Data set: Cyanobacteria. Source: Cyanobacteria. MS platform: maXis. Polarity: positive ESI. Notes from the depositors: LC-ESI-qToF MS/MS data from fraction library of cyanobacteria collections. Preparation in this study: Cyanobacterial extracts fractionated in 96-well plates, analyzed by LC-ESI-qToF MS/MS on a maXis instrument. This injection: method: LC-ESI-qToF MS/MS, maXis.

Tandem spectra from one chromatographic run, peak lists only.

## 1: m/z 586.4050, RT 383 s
586.3997,"100"  583.3683,"30"  584.3771,"19"  183.1073,"18"  273.1364,"17"  516.7138,"17"  291.9388,"16"  153.0973,"15"  471.2974,"15"  390.8393,"14"  424.1843,"14"  495.2699,"14"  308.7910,"13"  200.1495,"13"  389.8877,"13"  280.2177,"13"  339.2790,"12"

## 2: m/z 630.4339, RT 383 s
369.1495,"100"  220.9395,"98"  371.1867,"87"  519.1734,"85"  518.1309,"84"  226.9544,"82"  349.1789,"82"  499.7804,"80"  472.2584,"76"  301.2102,"73"  241.0107,"71"  331.2254,"69"  537.3427,"69"  628.4055,"69"  428.8826,"67"  609.2427,"67"  331.1711,"65"  614.3576,"65"  147.1015,"64"  308.2841,"64"  349.2458,"64"  565.3150,"64"

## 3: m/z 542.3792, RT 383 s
542.3732,"100"  539.3513,"23"  481.2289,"20"  437.1326,"13"  427.2589,"12"  484.2365,"12"  295.1887,"11"  540.3577,"11"  480.2313,"10"  196.1738,"10"  540.4012,"10"  307.2541,"10"  382.8769,"10"  482.7266,"9"  261.1303,"9"  290.1664,"9"  325.8322,"9"  404.1880,"9"  473.2580,"9"  270.1023,"9"  279.0960,"9"  539.2036,"9"

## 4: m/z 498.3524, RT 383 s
498.3506,"100"  495.7802,"37"  226.9529,"30"  473.2913,"23"  245.1564,"22"  167.0676,"20"  318.1431,"20"  332.2919,"19"  480.2335,"19"  269.0957,"17"  277.0781,"17"  496.3300,"17"  167.1422,"16"  495.3197,"16"  299.2858,"15"  274.3318,"14"  311.9433,"14"  309.3754,"14"  429.2495,"14"  182.0397,"13"  495.2665,"13"  284.1179,"12"

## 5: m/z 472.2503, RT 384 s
472.2460,"100"  359.2065,"14"  346.2094,"13"  307.2632,"12"  448.3941,"6"  232.1152,"6"  263.2396,"5"  224.1662,"5"  54.9443,"5"  470.2106,"5"  135.0997,"5"  413.1201,"5"  130.0851,"5"  333.1736,"5"  398.2560,"5"  442.1657,"5"  451.1393,"5"  459.7176,"5"  66.0462,"4"  401.2218,"4"  196.0429,"4"  313.1573,"4"

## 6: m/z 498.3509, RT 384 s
498.3454,"100"  495.3137,"24"  495.2524,"21"  226.9489,"18"  495.7706,"14"  107.9685,"14"  341.0742,"14"  396.1417,"13"  398.4387,"13"  255.1094,"13"  383.2401,"13"  408.1994,"13"  460.4390,"13"  214.0158,"12"  269.1252,"12"  457.7864,"11"  307.2643,"11"  337.8582,"11"  481.7347,"11"  495.3676,"11"  193.1253,"11"  477.2414,"11"

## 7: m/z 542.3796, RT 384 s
539.3479,"100"  481.2339,"63"  540.7809,"39"  394.0766,"36"  171.1337,"32"  215.0945,"31"  428.2619,"31"  492.2539,"31"  320.7008,"30"  147.0871,"28"  482.2432,"27"  540.3145,"26"  383.1575,"26"  404.1841,"26"  427.2670,"26"  141.0670,"25"  180.0900,"24"  243.1165,"24"  308.2668,"24"  481.7327,"24"  500.2484,"24"  474.7879,"23"

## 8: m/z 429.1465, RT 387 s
347.2196,"100"  315.1788,"64"  348.2221,"43"  429.1447,"36"  235.1273,"30"  427.3084,"25"  349.2252,"22"  316.1803,"19"  226.9519,"18"  427.1425,"16"  249.1447,"14"  165.0928,"12"  127.0469,"12"  308.2633,"10"  135.0618,"10"  207.1048,"9"  337.1416,"9"  371.1587,"9"  285.0697,"9"  386.2259,"9"  427.3442,"8"  128.0900,"8"

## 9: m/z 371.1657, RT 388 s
371.1639,"100"  345.2105,"13"  326.0559,"10"  369.1938,"7"  293.2056,"7"  368.3348,"7"  328.9838,"6"  346.2150,"6"  241.1109,"6"  317.1644,"6"  324.8418,"5"  194.0861,"5"  52.0663,"5"  145.0498,"5"  289.2081,"5"  100.0815,"5"  135.0526,"5"  107.9624,"5"  263.1512,"5"  367.8739,"5"  369.3048,"5"  177.1668,"4"

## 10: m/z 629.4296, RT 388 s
629.4205,"100"  626.4020,"20"  627.4094,"20"  546.2009,"8"  273.1829,"7"  626.3453,"7"  308.2783,"7"  485.7054,"7"  498.8693,"7"  461.3367,"7"  582.6675,"7"  226.9486,"7"  484.8548,"6"  199.0980,"6"  588.0560,"6"  624.2993,"6"  307.2719,"6"  567.8314,"6"  625.3748,"6"

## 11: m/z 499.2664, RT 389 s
497.3430,"100"  376.6832,"12"  497.2880,"12"  310.1499,"11"  278.1164,"9"  435.1630,"9"  328.6662,"9"  376.1917,"9"  276.0127,"8"  497.4890,"8"  323.6698,"8"  383.6879,"8"  495.8465,"8"  266.1429,"8"  442.2121,"7"  362.9216,"7"  499.2644,"7"  439.1621,"7"  311.1111,"6"  496.2490,"6"  226.9562,"6"  395.3067,"6"

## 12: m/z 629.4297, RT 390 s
629.4238,"100"  627.3997,"30"  625.3882,"24"  626.3934,"16"  627.2766,"13"  362.9203,"12"  595.3665,"9"  430.9176,"8"  265.1664,"8"  286.9481,"8"  492.1350,"8"  596.3527,"8"  371.1795,"8"  377.1816,"8"  411.2172,"8"  464.0896,"8"  555.2434,"8"  620.3060,"8"  337.1053,"8"  585.8185,"8"  496.9107,"7"  413.2377,"7"

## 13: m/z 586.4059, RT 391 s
586.3989,"100"  583.3669,"23"  492.2587,"13"  144.0758,"13"  371.1948,"12"  506.2267,"11"  497.7496,"11"  175.0958,"11"  263.1253,"10"  291.1134,"10"  457.2419,"10"  527.2960,"10"  572.2812,"10"  128.9543,"10"  528.0549,"10"  551.8110,"10"  427.2648,"9"  565.1263,"9"  306.1321,"9"  319.1738,"9"  471.2802,"6"  584.3678,"6"

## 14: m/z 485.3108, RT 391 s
485.3071,"100"  134.0936,"16"  442.2012,"15"  424.1788,"14"  291.1935,"12"  471.3254,"12"  378.6985,"11"  481.1980,"11"  441.9569,"11"  406.2719,"10"  421.2223,"10"  107.0832,"10"  406.7415,"9"  292.2156,"9"  483.1691,"9"  216.9259,"9"  419.2312,"9"  371.1565,"9"  398.7371,"9"  406.1743,"9"  468.2753,"9"  144.1021,"9"

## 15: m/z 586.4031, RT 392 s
586.3978,"100"  584.3696,"33"  158.9615,"30"  325.1504,"25"  346.8699,"25"  361.7687,"25"  486.1530,"24"  341.0194,"24"  289.2284,"23"  116.9951,"23"  210.0802,"22"  372.1619,"22"  545.0806,"21"  292.1909,"21"  307.2599,"20"  375.1975,"20"  515.1187,"20"  582.3986,"20"  513.1736,"19"  583.3784,"18"

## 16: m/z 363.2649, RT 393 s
363.2610,"100"  361.2322,"19"  226.9501,"8"  340.1376,"6"  158.9654,"6"  339.0703,"5"  314.0174,"5"  244.0266,"5"  223.1283,"5"  162.0964,"4"  135.0525,"4"  147.1185,"4"  258.8775,"4"  322.0460,"4"  323.1613,"4"  107.9685,"4"  349.1791,"4"  245.0537,"4"  286.3097,"4"  284.9453,"4"  250.0893,"4"  317.0224,"3"

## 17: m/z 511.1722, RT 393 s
288.9168,"100"  403.2454,"81"  441.2162,"75"  163.1065,"67"  219.1357,"67"  220.9485,"67"  143.0836,"63"  161.1002,"63"  340.2881,"63"  460.2213,"63"  507.7904,"63"  109.0695,"61"  382.8849,"61"  467.1858,"61"  217.1632,"60"  285.1268,"60"  390.7884,"58"  346.2064,"55"  508.5980,"55"  227.1921,"52"  331.1857,"52"  459.2014,"52"

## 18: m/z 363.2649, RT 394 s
363.2621,"100"  361.2352,"10"  361.1505,"3"  158.9639,"3"  226.9463,"2"  226.9709,"2"  331.7146,"2"  320.1912,"2"  217.0018,"2"  228.9592,"2"  361.3557,"2"  276.1347,"2"  264.1430,"2"  208.9074,"2"  231.0944,"2"  340.0824,"2"  333.2271,"2"  194.0530,"2"  280.2639,"2"  170.8733,"2"  218.1144,"2"  278.9033,"2"

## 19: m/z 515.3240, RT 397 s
515.3199,"100"  513.1655,"53"  512.1676,"8"  513.3388,"6"  403.2286,"3"  512.4383,"2"  323.2650,"2"  211.1313,"2"  348.2201,"2"  512.0554,"2"  233.1899,"2"  309.1234,"2"  385.8464,"2"  175.0930,"2"  435.1417,"2"  158.9569,"2"  187.1477,"2"  482.2589,"2"  291.1708,"2"  455.2730,"2"  512.8292,"2"  372.1729,"2"

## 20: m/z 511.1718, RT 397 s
511.1675,"100"  331.2814,"11"  133.0798,"11"  127.0559,"10"  159.1250,"9"  175.1615,"9"  250.0924,"9"  239.2404,"9"  397.2397,"8"  277.1179,"8"  508.3335,"8"  206.9873,"8"  431.2308,"8"  259.0824,"7"  147.0822,"7"  330.1396,"7"  105.0701,"7"  135.0802,"7"  157.1029,"7"  91.0671,"7"  171.1258,"7"  271.1181,"7"

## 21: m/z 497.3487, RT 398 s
497.3418,"100"  495.3260,"17"  411.7295,"12"  482.3988,"10"  301.2171,"10"  255.1888,"10"  494.3192,"9"  241.2456,"9"  433.7271,"9"  107.0851,"8"  221.1407,"8"  206.0949,"8"  392.0089,"8"  332.3021,"7"  366.1576,"7"  123.0983,"7"  314.2749,"7"  130.0708,"7"  256.9277,"7"  318.2141,"7"  495.2491,"7"  289.9156,"7"

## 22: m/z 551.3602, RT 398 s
551.3522,"100"  549.3450,"16"  423.6967,"8"  513.7097,"8"  467.2592,"8"  330.1143,"7"  425.2508,"7"  226.9559,"7"  544.2484,"7"  205.1217,"7"  127.0379,"7"  156.0746,"7"  171.0867,"7"  170.0963,"7"  184.0998,"7"  258.1478,"7"  445.0245,"7"  426.2200,"6"  548.7710,"6"  171.0540,"6"  276.9820,"6"  155.0689,"6"

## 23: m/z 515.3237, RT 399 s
515.3177,"100"  513.1652,"47"  512.1710,"11"  511.1600,"9"  513.3404,"8"  235.1359,"4"  513.2947,"4"  271.1152,"3"  492.5450,"3"  386.8869,"3"  431.8659,"3"  498.4951,"3"  307.2540,"3"  378.7210,"3"  384.6703,"3"  403.2281,"3"  259.1111,"3"  444.2017,"3"  241.1775,"3"  350.2172,"3"  385.2444,"3"  244.9445,"3"

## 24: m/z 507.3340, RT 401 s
507.3265,"100"  155.0675,"15"  408.3102,"10"  504.3291,"9"  259.1170,"8"  394.2976,"7"  171.0648,"7"  142.0578,"7"  378.2681,"7"  271.1467,"6"  426.1377,"6"  447.3113,"6"  215.0886,"6"  262.0928,"6"  351.1006,"6"  393.1287,"6"  459.1541,"6"  200.1072,"6"  471.6703,"6"  372.1778,"6"  395.1636,"6"  439.1619,"6"

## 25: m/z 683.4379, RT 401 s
683.4302,"100"  408.3172,"67"  409.3219,"10"  226.9512,"10"  681.4026,"9"  351.1863,"8"  183.0696,"7"  447.9009,"7"  545.8932,"7"  681.2486,"7"  293.1268,"7"  227.9554,"6"  301.1756,"6"  408.2193,"6"  331.1891,"6"  618.2510,"6"  669.4094,"6"  457.1774,"6"  646.4269,"6"  243.1225,"6"  669.3682,"6"  298.1093,"6"

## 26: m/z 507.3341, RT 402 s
507.3287,"100"  243.1206,"12"  155.0646,"7"  171.0592,"6"  408.3203,"5"  142.0688,"4"  177.1137,"4"  228.1393,"4"  386.1791,"4"  157.0556,"4"  121.0664,"4"  439.1729,"3"  185.1167,"3"  312.2459,"3"  444.1530,"3"  505.3671,"3"  230.1244,"3"  433.1763,"3"  159.0800,"3"  278.1760,"3"  371.1564,"3"  197.9314,"3"

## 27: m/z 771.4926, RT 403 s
771.4851,"100"  135.0549,"7"  607.0493,"7"  636.7483,"7"  435.2292,"7"  216.9185,"6"  492.7709,"6"  519.8226,"6"  386.3449,"6"  654.8807,"6"  668.0514,"6"  397.1805,"6"  276.8796,"6"  609.2776,"6"  292.9636,"5"  490.8024,"5"  623.1658,"5"  697.9638,"5"  343.2133,"5"  767.3270,"5"  767.5395,"5"  769.4363,"5"

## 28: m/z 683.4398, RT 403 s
683.4316,"100"  408.3183,"83"  409.3224,"9"  410.3225,"8"  654.2492,"5"  578.3083,"5"  237.1089,"5"  190.1714,"5"  161.1350,"4"  478.7777,"4"  216.1029,"4"  597.3224,"4"  642.3655,"4"  360.0363,"4"  315.3839,"4"  615.4045,"4"  485.3193,"4"  552.9049,"4"  245.1379,"4"  362.2002,"4"  598.3080,"4"  641.2411,"4"

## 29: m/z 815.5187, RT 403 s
815.5091,"100"  408.3216,"30"  812.4631,"19"  718.3783,"17"  453.2245,"17"  335.1566,"16"  758.3831,"16"  699.3977,"15"  215.1296,"14"  199.1373,"13"  632.3312,"12"  452.1955,"12"  396.1340,"12"  291.1371,"12"  433.3047,"12"  752.8082,"12"  672.4054,"11"  731.3545,"11"  812.3680,"11"  470.2152,"11"  541.9112,"11"  721.6606,"11"

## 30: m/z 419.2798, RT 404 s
419.2764,"100"  417.2601,"10"  337.2073,"6"  197.0278,"6"  358.1545,"6"  199.0894,"5"  333.1844,"5"  227.2052,"5"  332.0555,"5"  341.2286,"5"  213.0995,"5"  228.0607,"5"  354.9000,"5"  417.2281,"5"  308.2563,"5"  142.0782,"4"  313.2031,"4"  366.1691,"4"  293.1301,"4"  311.2582,"4"  374.2570,"4"  200.0876,"4"

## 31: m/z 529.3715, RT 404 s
527.3546,"100"  247.2042,"75"  133.0809,"55"  123.0806,"38"  363.2566,"36"  439.2576,"35"  165.0894,"32"  315.1717,"31"  222.1362,"31"  274.1506,"30"  297.0314,"30"  226.9529,"29"  143.0859,"29"  359.2101,"29"  237.1026,"28"  403.2325,"27"  404.2354,"27"  424.8898,"27"  265.1597,"27"  291.2286,"26"  455.2646,"26"  463.1640,"26"

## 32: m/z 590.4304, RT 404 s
590.4265,"100"  573.3956,"36"  467.1857,"30"  347.1772,"28"  93.0704,"25"  199.0894,"24"  415.2385,"24"  298.1541,"23"  261.2173,"22"  130.0345,"22"  177.1083,"22"  494.5660,"21"  232.0819,"21"  247.2082,"21"  295.2093,"21"  300.2059,"21"  311.1494,"21"  291.2252,"20"  383.8552,"19"  301.9637,"19"  313.1362,"19"  331.1696,"19"

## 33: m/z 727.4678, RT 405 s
727.4600,"100"  641.3408,"5"  685.3009,"5"  438.7691,"5"  186.0910,"5"  414.7920,"5"  205.1187,"4"  387.1451,"4"  425.1478,"4"  697.9625,"4"  343.1390,"4"  644.9244,"4"  464.8006,"4"  611.7945,"4"  623.2789,"4"  434.2366,"4"  482.2803,"4"  371.1595,"3"  437.1489,"3"  538.7133,"3"  441.3170,"3"  669.4244,"3"

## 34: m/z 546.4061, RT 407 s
530.3796,"100"  529.3727,"82"  335.2585,"77"  543.3748,"75"  481.1278,"72"  121.0795,"66"  291.2323,"64"  544.3866,"64"  210.1204,"62"  214.1216,"61"  217.0664,"58"  165.0953,"55"  404.3363,"55"  189.1298,"52"  223.0692,"52"  404.2242,"52"  295.1136,"51"  403.2387,"51"  199.0918,"50"  404.6646,"50"  336.2834,"49"  371.1678,"49"

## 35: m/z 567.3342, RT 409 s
567.3312,"100"  565.2518,"16"  362.9284,"11"  133.0916,"9"  495.3373,"9"  523.3017,"9"  276.2842,"9"  158.9659,"9"  389.4643,"9"  219.1184,"8"  285.1576,"8"  544.3054,"8"  458.7418,"8"  463.8844,"8"  565.3459,"8"  244.7708,"7"  385.1830,"7"  193.1198,"7"  350.8554,"7"  537.2656,"7"  403.8449,"7"  525.0186,"7"

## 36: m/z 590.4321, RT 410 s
590.4258,"100"  573.4000,"62"  247.2055,"23"  574.3995,"18"  291.2321,"15"  347.1671,"13"  509.2737,"12"  165.0922,"9"  555.7648,"8"  154.0004,"7"  133.0840,"7"  447.2665,"7"  166.0996,"7"  503.5619,"6"  178.1273,"6"  199.0870,"6"  248.2123,"6"  127.1549,"6"  236.1295,"6"  353.2192,"6"  112.0518,"6"  165.1263,"6"

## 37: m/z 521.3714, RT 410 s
521.3677,"100"  365.3145,"40"  366.3164,"13"  329.2044,"10"  313.9121,"9"  518.7349,"9"  371.1224,"7"  216.9173,"7"  517.3124,"7"  151.0776,"7"  307.2764,"7"  490.7811,"7"  394.3077,"6"  226.9564,"6"  228.8734,"6"  366.2194,"6"  325.2584,"6"  428.8672,"6"  347.2336,"6"  179.0396,"6"  265.2608,"5"  270.9606,"5"

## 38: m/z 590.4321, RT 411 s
590.4255,"100"  573.3995,"47"  133.0866,"16"  291.2264,"10"  574.4062,"8"  575.4025,"8"  247.2049,"7"  177.1131,"7"  147.0847,"6"  171.0611,"6"  259.1165,"5"  308.2635,"5"  265.1583,"5"  447.2538,"5"  523.2726,"5"  215.0929,"4"  243.1228,"4"  149.0986,"4"  141.0719,"4"  509.2678,"4"  335.2646,"4"  347.2035,"4"

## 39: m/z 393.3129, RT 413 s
393.3083,"100"  271.1552,"14"  310.3084,"13"  165.0913,"7"  369.1921,"7"  391.2452,"6"  135.0781,"6"  241.0450,"6"  316.1833,"6"  107.0832,"6"  122.0561,"5"  149.0173,"5"  205.0365,"5"  214.9079,"5"  291.2323,"5"  311.3112,"5"

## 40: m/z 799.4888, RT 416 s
799.4821,"100"  393.3070,"8"  472.7869,"6"  306.9406,"6"  531.1514,"5"  381.8384,"5"  594.9539,"5"  427.2608,"5"  464.3341,"5"  763.5389,"5"  795.5345,"5"  391.8399,"5"  407.8019,"5"  713.4930,"5"  420.1935,"4"  749.2904,"4"  251.1199,"4"  694.0523,"4"  761.5108,"4"  311.0023,"4"  444.2612,"4"  590.2831,"4"

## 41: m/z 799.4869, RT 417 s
799.4792,"100"  797.4753,"11"  494.3276,"6"  749.6391,"6"  478.9216,"6"  722.4043,"5"  279.1928,"5"  796.3992,"5"  614.2155,"5"  362.9356,"5"  578.9598,"5"  314.1799,"5"  376.2584,"5"  718.2911,"5"  503.1550,"5"  341.1922,"4"  368.2939,"4"  682.7362,"4"  263.1932,"4"  393.3109,"4"  738.8015,"4"  782.5527,"4"

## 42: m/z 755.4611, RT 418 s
755.4567,"100"  235.1668,"7"  718.4750,"7"  393.3087,"7"  753.4540,"6"  717.4713,"6"  191.1086,"5"  552.3911,"5"  630.2413,"5"  657.7925,"5"  382.1495,"5"  346.1660,"5"  420.2914,"4"  482.2158,"4"  219.1270,"4"  382.2702,"4"  401.0176,"4"  419.2941,"4"  472.9167,"4"  497.3457,"4"  734.3829,"4"  541.1519,"4"

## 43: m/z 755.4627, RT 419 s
755.4537,"100"  751.5099,"6"  753.4554,"5"  717.4836,"4"  719.4797,"3"  356.1201,"3"  718.4797,"3"  302.1406,"3"  408.3104,"3"  309.1239,"3"  734.2968,"3"  695.6841,"3"  665.6567,"2"  674.2703,"2"  686.3711,"2"  226.9572,"2"  375.2785,"2"  753.3549,"2"  298.1854,"2"  363.2542,"2"  483.2216,"2"  614.7040,"2"

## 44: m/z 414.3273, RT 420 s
271.1540,"100"  397.2885,"24"  272.1564,"13"  177.1102,"10"  247.2099,"10"  227.1261,"9"  121.0697,"8"  224.1107,"8"  371.1659,"8"  146.0728,"7"  354.0985,"7"  135.0802,"7"  183.0992,"7"  338.2465,"7"  344.2690,"7"  271.1111,"7"  353.3174,"6"  355.7221,"6"  166.0943,"6"  372.2234,"6"  273.1599,"6"  310.3148,"5"

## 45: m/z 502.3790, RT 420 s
485.3511,"100"  502.3746,"79"  456.2117,"73"  487.3721,"62"  359.2071,"60"  293.1240,"59"  247.2117,"53"  433.1913,"53"  486.3456,"51"  209.1225,"49"  365.7774,"45"  117.0920,"44"  484.3601,"44"  142.0666,"42"  374.6503,"42"  499.3556,"42"  339.2979,"41"  304.1678,"39"  223.1285,"38"  328.6880,"37"  346.9256,"37"  471.8008,"37"

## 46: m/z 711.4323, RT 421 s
711.4279,"100"  673.4427,"26"  709.4211,"26"  674.4423,"15"  675.4604,"10"  438.8078,"9"  296.8843,"8"  347.2074,"8"  408.3166,"8"  625.7874,"8"  219.0593,"8"  419.3332,"8"  389.1894,"8"  531.3304,"8"  589.6790,"8"  354.3233,"7"  229.0630,"7"  407.3199,"7"  454.8025,"7"  458.2726,"7"  519.2968,"7"  577.1797,"7"

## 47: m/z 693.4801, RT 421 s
693.4770,"100"  690.9099,"11"  170.1225,"10"  377.2089,"10"  226.9562,"10"  479.2616,"10"  653.2014,"9"  369.1999,"9"  217.0754,"9"  282.1840,"9"  396.2294,"9"  301.1381,"9"  689.4720,"9"  219.0858,"8"  233.1902,"8"  277.2077,"8"  629.1327,"8"  645.4165,"8"  456.1490,"8"  495.3106,"8"  677.4836,"8"  560.7067,"8"

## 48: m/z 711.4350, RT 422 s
711.4280,"100"  709.4250,"13"  673.4476,"6"  674.4471,"2"  708.3929,"2"  505.7432,"2"  478.1814,"2"  708.4744,"2"  631.7411,"2"  643.7487,"2"  709.3508,"2"  375.2452,"2"  81.0582,"1"  542.8662,"1"  709.8929,"1"  441.2918,"1"  675.8214,"1"  704.4255,"1"  256.1693,"1"  372.8648,"1"  678.7117,"1"  270.3185,"1"

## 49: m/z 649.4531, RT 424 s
649.4460,"100"  647.3492,"9"  646.4068,"9"  258.2888,"7"  158.9671,"7"  226.9441,"7"  482.8322,"7"  235.1363,"7"  646.8024,"7"  149.0343,"6"  378.9967,"6"  637.3664,"6"  362.9355,"6"  537.3294,"6"  602.4291,"6"  285.2446,"6"  323.2546,"6"  331.2113,"6"  529.7394,"6"  340.1562,"6"  506.2357,"6"  647.2152,"4"

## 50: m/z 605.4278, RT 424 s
605.4227,"100"  603.2526,"5"  510.9756,"5"  265.1470,"5"  508.8228,"5"  383.2007,"4"  390.4661,"4"  433.3048,"4"  529.1349,"4"  567.3287,"4"  221.1261,"4"  275.2055,"4"  359.1801,"4"  585.4525,"4"  494.2833,"4"  239.1391,"3"  324.2824,"3"  494.7923,"3"  569.3690,"3"  274.1311,"3"  282.2808,"3"  311.1953,"3"

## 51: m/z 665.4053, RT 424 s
629.4216,"100"  665.3981,"89"  662.4501,"46"  270.3123,"43"  630.4373,"42"  663.3747,"41"  595.3822,"27"  627.4044,"26"  663.4685,"23"  238.9114,"19"  344.8932,"18"  145.1025,"17"  325.2688,"16"  440.8738,"16"  235.1363,"16"  565.1122,"16"  183.1048,"15"  588.7946,"15"  286.1294,"14"  432.8451,"14"  663.8297,"14"  272.1279,"14"

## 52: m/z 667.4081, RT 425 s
667.4020,"100"  629.4258,"13"  630.4279,"8"  665.3994,"7"  270.3197,"4"  587.4045,"3"  611.3429,"3"  255.1572,"3"  430.7813,"3"  576.8304,"3"  199.1008,"3"  627.4052,"3"  363.2693,"2"  607.3780,"2"  365.3206,"2"  315.1861,"2"  522.1533,"2"  634.4402,"2"  313.2703,"2"  398.9040,"2"  433.2137,"2"  663.4431,"2"

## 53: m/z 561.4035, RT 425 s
561.3953,"100"  197.0895,"7"  345.1834,"6"  103.0399,"5"  496.2410,"5"  559.3557,"4"  203.0747,"4"  423.1729,"4"  495.7578,"4"  319.1311,"4"  288.3456,"4"  213.1579,"4"  467.1603,"4"  370.1794,"3"  124.1185,"3"  238.2227,"3"  558.3728,"3"  359.1897,"3"  323.2653,"3"  559.0675,"3"  347.1739,"3"  487.2242,"3"

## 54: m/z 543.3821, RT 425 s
543.3771,"100"  529.3711,"29"  541.3708,"20"  421.8270,"13"  294.1197,"12"  541.2832,"11"  149.0902,"10"  318.1577,"10"  540.3586,"9"  323.8739,"9"  485.3269,"9"  317.1467,"9"  141.0837,"8"  480.4778,"8"  507.2079,"8"  134.0921,"8"  541.4133,"8"  177.1085,"8"  470.7809,"8"  211.1373,"8"  337.2734,"8"  404.2405,"8"

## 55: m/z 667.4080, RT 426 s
667.4035,"100"  665.4006,"5"  270.3143,"4"  629.4212,"3"  630.4279,"2"  271.3119,"2"  260.0864,"1"  664.4685,"1"  419.7162,"1"  663.5181,"1"  158.9680,"1"  507.3977,"1"  246.1143,"1"  664.5169,"1"  225.1069,"1"  449.8201,"1"  497.1192,"1"  194.9216,"1"  629.1623,"1"  647.3795,"1"  174.0886,"1"  346.1881,"1"

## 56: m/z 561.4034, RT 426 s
561.3977,"100"  558.3823,"1"  559.3596,"1"  466.3734,"1"  305.1786,"1"  229.0418,"1"  310.3217,"1"  455.1801,"1"  542.4257,"1"  309.0642,"1"  399.3771,"1"  351.8734,"1"  505.2196,"1"  495.7490,"1"  359.2027,"1"  383.8828,"1"  202.2190,"1"  398.1808,"1"  540.1058,"1"  541.4249,"1"

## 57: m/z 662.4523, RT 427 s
662.4435,"100"  629.4156,"72"  270.3139,"57"  589.1665,"24"  660.5824,"24"  344.3020,"22"  367.3663,"21"  630.4227,"21"  628.7181,"19"  569.5875,"18"  629.4919,"18"  179.1033,"18"  372.2462,"18"  153.0556,"17"  233.1901,"17"  646.4005,"17"  627.4212,"17"  178.1669,"16"  225.1905,"16"  438.1490,"16"  660.4395,"16"  559.3264,"16"

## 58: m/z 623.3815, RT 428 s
623.3762,"100"  586.4070,"11"  621.3719,"11"  585.3925,"8"  460.4451,"8"  387.3943,"7"  459.4378,"6"  293.1786,"6"  271.1472,"5"  151.0702,"5"  507.7956,"5"  171.0012,"5"  319.2238,"5"  542.7692,"5"  111.1141,"5"  263.1255,"5"  296.0516,"5"  379.4000,"5"  438.1286,"4"  511.5160,"4"  607.3455,"4"  124.0787,"4"

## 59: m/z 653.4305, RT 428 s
653.4214,"100"  651.3955,"25"  619.3706,"12"  309.1919,"10"  649.4377,"10"  193.1944,"10"  283.1712,"9"  470.1639,"9"  651.2903,"9"  651.9102,"9"  327.1635,"9"  282.9100,"9"  650.4068,"9"  301.1486,"9"  326.1419,"9"  517.8963,"9"  558.8327,"8"  430.9179,"8"  542.7739,"8"  585.9876,"8"  589.1525,"8"  621.3046,"8"

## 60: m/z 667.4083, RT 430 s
667.4006,"100"  665.3961,"81"  629.4231,"52"  270.3171,"15"  631.4280,"12"  663.4490,"12"  630.4230,"11"  411.2050,"10"  517.2393,"10"  593.0861,"9"  619.6630,"9"  559.7453,"9"  628.9875,"8"  559.8489,"8"  346.2177,"8"  228.0999,"8"  360.2483,"7"  664.4592,"7"  261.1081,"7"  386.2730,"7"  389.1692,"7"  665.2815,"7"

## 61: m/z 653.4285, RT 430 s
653.4205,"100"  651.4028,"69"  196.1210,"15"  281.1659,"11"  527.3233,"11"  558.8698,"11"  370.1525,"11"  274.0717,"10"  521.1531,"10"  636.0956,"10"  480.1549,"9"  597.4127,"9"  385.1720,"9"  513.2501,"9"  625.0951,"9"  650.4420,"9"  265.1729,"9"  325.2727,"9"  425.2471,"9"  575.0297,"9"  300.8997,"9"  432.9527,"9"

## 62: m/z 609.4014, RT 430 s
609.3973,"100"  607.3831,"22"  606.4312,"15"  281.1698,"10"  495.2571,"7"  539.3567,"6"  243.9397,"6"  543.2696,"5"  513.3403,"5"  529.3454,"5"  433.9803,"5"  607.2582,"5"  607.4581,"5"  282.1738,"4"  325.1856,"4"  496.2719,"4"  427.9854,"4"  481.2327,"4"  116.0519,"4"  133.1167,"4"  336.9303,"4"  177.1118,"4"

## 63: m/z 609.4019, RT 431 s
609.3953,"100"  607.3758,"22"  281.1594,"10"  325.2682,"7"  607.4702,"6"  216.9313,"5"  509.2980,"5"  539.3391,"5"  155.0667,"5"  226.9497,"5"  222.1391,"5"  437.3030,"5"  517.1299,"5"  606.4351,"5"  216.0996,"4"  369.2296,"4"  520.7071,"4"  538.7690,"4"  576.3229,"4"  207.1046,"4"  280.0244,"4"  308.2665,"4"
